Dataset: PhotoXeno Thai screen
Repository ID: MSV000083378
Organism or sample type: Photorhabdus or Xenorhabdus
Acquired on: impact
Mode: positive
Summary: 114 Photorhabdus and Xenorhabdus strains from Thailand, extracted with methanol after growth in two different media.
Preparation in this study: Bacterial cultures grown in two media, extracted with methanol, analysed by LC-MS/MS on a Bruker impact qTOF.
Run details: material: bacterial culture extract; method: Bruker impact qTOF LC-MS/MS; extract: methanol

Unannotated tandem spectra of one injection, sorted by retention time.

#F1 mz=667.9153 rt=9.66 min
- > 25 %: 370.2330; 253.1545; 177.1122; 146.0930; 133.0851; 124.0799; 117.0900; 102.0662
- 5–25 %: 572.3423; 384.2490; 342.2372; 285.1801; 271.1661; 267.1704; 265.1640; 232.1295; 221.1384; 210.1158; 200.1273; 199.1239; 188.1034; 175.1333; 168.1072; 166.0902; 155.0988; 144.0766; 115.0746; 99.0790

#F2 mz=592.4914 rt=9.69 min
- > 25 %: 177.1121; 133.0851; 124.0794; 117.0900; 102.0661
- 5–25 %: 592.4929; 210.1177; 188.1032; 175.1318; 168.1067; 166.0898; 155.0973; 146.0938; 144.0760; 115.0740; 99.0792
- ≤ 5 %: 254.1428; 232.1269; 221.1378; 219.1198; 190.1190; 159.1021; 134.0884; 131.0678; 113.0590; 111.0713; 108.0845; 103.0715

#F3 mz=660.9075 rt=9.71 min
- > 25 %: 483.3172; 370.2337; 342.2383; 271.1652; 253.1547; 177.1119; 133.0853; 124.0796; 102.0661
- 5–25 %: 660.9084; 596.4016; 561.8517; 561.3502; 525.8327; 484.3199; 371.2371; 329.1822; 254.1577; 221.1391; 200.1281; 182.1180; 172.1331; 168.1067; 155.0983; 146.0931; 144.0762; 143.1168; 117.0900

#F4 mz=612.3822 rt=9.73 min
- > 25 %: 370.2333; 271.1650; 253.1543; 177.1122; 146.0930; 133.0851; 124.0796; 102.0662
- 5–25 %: 513.3253; 512.8223; 483.3180; 371.2348; 342.2385; 232.1289; 221.1382; 200.1275; 199.1252; 190.1204; 188.1029; 182.1167; 172.1330; 168.1066; 166.0900; 155.0979; 144.0764; 143.1169; 117.0899; 99.0790

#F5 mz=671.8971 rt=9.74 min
- > 25 %: 177.1124; 146.0932; 133.0851; 124.0797; 102.0662
- 5–25 %: 671.8979; 572.3414; 384.2482; 370.2347; 267.1701; 254.1448; 253.1547; 243.1512; 221.1386; 210.1164; 199.1249; 190.1191; 188.1034; 168.1066; 166.0900; 157.1220; 155.0986; 144.0760; 134.0886; 131.0699; 117.0900; 115.0743; 99.0795

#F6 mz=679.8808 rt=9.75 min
- > 25 %: 679.8837; 177.1121; 146.0930; 133.0852; 124.0797; 117.0901; 102.0664
- 5–25 %: 265.1648; 254.1427; 243.1513; 232.1295; 221.1386; 210.1163; 199.1245; 190.1198; 188.1030; 175.0965; 168.1069; 166.0899; 157.1219; 155.0983; 144.0761; 134.0885; 131.0687; 115.0744; 99.0793
- ≤ 5 %: 309.1905; 263.1402

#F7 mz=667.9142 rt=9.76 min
- > 25 %: 177.1121; 146.0930; 133.0851; 124.0795; 117.0900; 102.0662
- 5–25 %: 384.2502; 370.2325; 267.1707; 265.1644; 254.1419; 253.1542; 243.1508; 232.1284; 221.1380; 210.1164; 199.1246; 190.1200; 188.1030; 168.1068; 166.0903; 157.1219; 155.0982; 144.0760; 134.0883; 131.0694; 115.0741; 99.0791

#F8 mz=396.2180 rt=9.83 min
- > 25 %: 396.2172; 309.2351
- 5–25 %: 391.2585; 381.3150; 350.1536; 338.2412; 289.2630; 277.1169; 276.1201; 265.1755; 252.1803; 234.0689; 232.0405; 222.0254; 220.0405; 213.1729; 205.0929; 172.0420; 167.0903; 166.0859; 158.0830; 140.0691; 130.0661; 112.0761; 100.1112; 97.1003; 96.0821; 95.0485

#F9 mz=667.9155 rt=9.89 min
- > 25 %: 177.1122; 146.0931; 133.0850; 124.0799; 102.0662
- 5–25 %: 497.3307; 384.2486; 370.2338; 271.1656; 267.1704; 265.1636; 253.1551; 243.1503; 221.1381; 210.1163; 199.1261; 190.1204; 188.1035; 175.1332; 168.1069; 166.0907; 155.0984; 144.0768; 134.0889; 131.0694; 117.0899; 115.0749; 99.0788

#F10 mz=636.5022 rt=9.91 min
- > 25 %: 177.1120; 146.0929; 133.0851; 124.0797; 102.0662
- 5–25 %: 221.1375; 210.1170; 188.1030; 168.1067; 166.0899; 155.0984; 144.0766; 134.0886; 131.0702; 129.1016; 117.0898; 115.0745; 99.0788
- ≤ 5 %: 265.1639; 254.1409; 243.1833; 232.1300; 199.1253; 190.1193; 175.1326; 175.0961; 113.0585; 111.0715

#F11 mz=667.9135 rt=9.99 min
- > 25 %: 177.1123; 146.0930; 133.0853; 124.0797; 117.0902; 102.0663
- 5–25 %: 497.3324; 384.2492; 356.2541; 285.1813; 267.1697; 265.1642; 253.1543; 243.1502; 232.1296; 221.1383; 210.1161; 199.1256; 190.1197; 188.1034; 168.1069; 166.0901; 157.1225; 155.0983; 144.0760; 131.0694; 115.0745; 99.0792

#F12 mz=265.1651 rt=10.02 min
- > 25 %: 152.0695; 118.0647; 115.0533; 107.0846; 106.0035; 98.9856; 95.0836
- 5–25 %: 191.0282; 184.1195; 175.0940; 171.1570; 166.9860; 156.9005; 149.0408; 146.0368; 138.0481; 126.9662; 124.0742; 124.0188; 123.1151; 122.0626; 120.0433; 116.9645; 111.0588; 109.0993; 107.0556; 98.9697; 97.9687

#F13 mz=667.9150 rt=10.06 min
- > 25 %: 384.2489; 267.1698; 177.1119; 146.0929; 133.0854; 124.0795; 117.0900; 102.0662
- 5–25 %: 667.9185; 561.3503; 497.3326; 385.2519; 356.2537; 329.1817; 285.1812; 272.2945; 253.1547; 221.1383; 214.1439; 210.1160; 199.1250; 188.1032; 168.1068; 166.0902; 155.0983; 144.0762; 115.0742; 99.0793

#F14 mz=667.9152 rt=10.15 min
- > 25 %: 384.2494; 177.1121; 146.0930; 133.0852; 124.0796; 117.0900; 102.0661
- 5–25 %: 497.3321; 370.2349; 356.2532; 329.1821; 285.1808; 271.1658; 267.1704; 253.1549; 243.1513; 232.1297; 221.1383; 210.1157; 199.1244; 190.1203; 188.1033; 168.1069; 166.0903; 155.0982; 144.0761; 134.0881; 115.0745

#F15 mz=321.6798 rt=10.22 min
- > 25 %: 319.2258; 305.6784; 304.6859; 295.6811; 292.1866; 291.1801; 284.1642; 283.1599; 282.1761; 276.1509; 257.1511; 253.1286; 239.1418; 235.1334; 205.0905; 188.0967; 130.0661
- 5–25 %: 313.6903; 305.2112; 246.1079; 234.1513; 233.1321; 220.1032; 218.0737; 198.1012; 155.0654; 149.0185; 96.0795

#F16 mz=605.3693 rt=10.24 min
- > 25 %: 177.1120; 146.0933; 133.0853; 124.0798; 102.0662
- 5–25 %: 605.3704; 587.3986; 586.3948; 265.1654; 243.1511; 232.1290; 221.1387; 210.1165; 199.1249; 190.1197; 188.1028; 175.0962; 168.1069; 166.0904; 157.1216; 155.0986; 144.0766; 134.0887; 131.0700; 117.0901; 115.0745; 111.0715; 99.0792

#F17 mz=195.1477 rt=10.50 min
- > 25 %: 193.0882; 177.0706; 167.0832; 165.0706; 154.0724; 124.1102; 107.0477; 98.0587
- 5–25 %: 192.0849; 170.1431; 166.0766; 155.0606; 153.0671; 152.0614; 151.0542; 145.0531; 141.0703; 136.1114; 135.0432; 126.9655; 117.0565; 116.0474; 108.0500; 106.9904; 106.0444; 102.9479; 100.0769; 95.0844

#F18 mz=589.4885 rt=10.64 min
- > 25 %: 177.1121; 146.0929; 133.0855; 124.0795; 102.0662
- 5–25 %: 306.2401; 221.1386; 168.1070; 166.0900; 155.0985; 144.0755; 134.0887; 117.0901; 115.0742; 113.0587; 108.0843; 99.0798
- ≤ 5 %: 307.2432; 265.1647; 232.1305; 199.1257; 193.1111; 188.1030; 175.0965; 157.1229; 137.0629; 131.0694; 111.0709

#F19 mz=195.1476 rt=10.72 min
- > 25 %: 193.0895; 192.0792; 170.1356; 169.1335; 167.0871; 165.0697; 164.0614; 154.0719; 141.1389; 135.0444; 124.1111; 117.0551; 116.0496; 107.0474; 98.0592
- 5–25 %: 180.9726; 177.0684; 166.0749; 153.0663; 152.0605; 150.0352; 138.0240; 134.0936; 128.0452; 125.1103; 108.0532; 102.9727; 100.0736

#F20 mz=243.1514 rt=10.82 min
- > 25 %: 163.0230; 154.0741; 120.0796; 98.0585
- 5–25 %: 217.1402; 200.0187; 188.0228; 175.0089; 172.1189; 171.9937; 167.0719; 167.0425; 165.0692; 165.0204; 155.9861; 151.9990; 146.0107; 138.0735; 137.9672; 123.0779; 121.9770; 117.0426; 115.0246; 111.1142; 110.9705; 105.0126; 104.9842; 97.0631

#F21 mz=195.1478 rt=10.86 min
- > 25 %: 193.0863; 177.0720; 167.0862; 165.0717; 154.0736; 152.0611; 124.1099; 117.0562; 108.0810; 98.0592
- 5–25 %: 193.1025; 192.0825; 167.0705; 152.9290; 146.0667; 144.0578; 139.0587; 138.1158; 137.0742; 135.0631; 135.0438; 124.0443; 116.0472; 107.0502; 105.0437; 102.9415; 100.0722; 96.0783

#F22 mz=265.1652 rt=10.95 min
- > 25 %: 168.0292; 168.0035; 152.0668; 115.9627; 107.0848
- 5–25 %: 238.0724; 208.0017; 182.9948; 179.0365; 177.0387; 170.0282; 155.9932; 154.9976; 152.1122; 140.0131; 137.9749; 134.0974; 131.9728; 126.9814; 122.1048; 121.0989; 114.9564; 113.9616; 102.9408; 98.0594; 97.1022; 96.0912; 96.0791

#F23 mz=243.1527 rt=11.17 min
- > 25 %: 226.2520; 154.0745; 120.0801
- 5–25 %: 236.2448; 223.8945; 218.1448; 198.8769; 198.0551; 170.8774; 160.0745; 151.1084; 139.0063; 138.0880; 137.0703; 133.9275; 125.1347; 125.0702; 118.9802; 117.0687; 112.9880; 112.0032; 103.0503; 102.0901; 101.9863; 98.0602; 97.1036; 95.0851; 95.0490

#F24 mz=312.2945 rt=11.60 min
- > 25 %: 253.2721; 252.2679; 109.1003; 95.0840
- 5–25 %: 294.2776; 123.1159; 97.0999; 96.0880
- ≤ 5 %: 295.2812; 270.2799; 262.1213; 254.2751; 235.2445; 198.1230; 196.2063; 184.2055; 179.1810; 170.1898; 156.1747; 156.1376; 151.1465; 137.1318; 128.1053; 111.1160; 110.1031; 100.1139; 100.0756; 95.1120

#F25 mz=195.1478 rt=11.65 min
- > 25 %: 193.0886; 154.0728; 98.0582
- 5–25 %: 180.0137; 179.0748; 169.1339; 167.0887; 166.0760; 165.0722; 158.9451; 155.0748; 153.0622; 140.0437; 137.0675; 135.0414; 130.0640; 128.9379; 126.0868; 124.1101; 123.9750; 121.0739; 120.9780; 119.0713; 112.9524; 112.0259; 108.0100; 100.0737; 99.0619

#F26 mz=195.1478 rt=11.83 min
- > 25 %: 193.0896; 165.0828; 154.0730; 144.0526; 127.0860; 116.0476; 98.0586
- 5–25 %: 192.0824; 170.1365; 167.0721; 166.9644; 166.0817; 158.9042; 155.0753; 153.0572; 137.0711; 126.0746; 125.9644; 111.0405; 109.9619; 109.0583; 108.9601; 107.0481; 105.0671; 100.1006; 100.0719; 99.0617; 98.9747

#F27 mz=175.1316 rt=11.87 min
- > 25 %: 161.1324; 148.1120; 146.9573; 142.0781; 142.0656; 133.9332; 129.0981; 126.9806; 123.0924; 116.9740; 115.0553; 103.9549; 101.0208; 95.0839
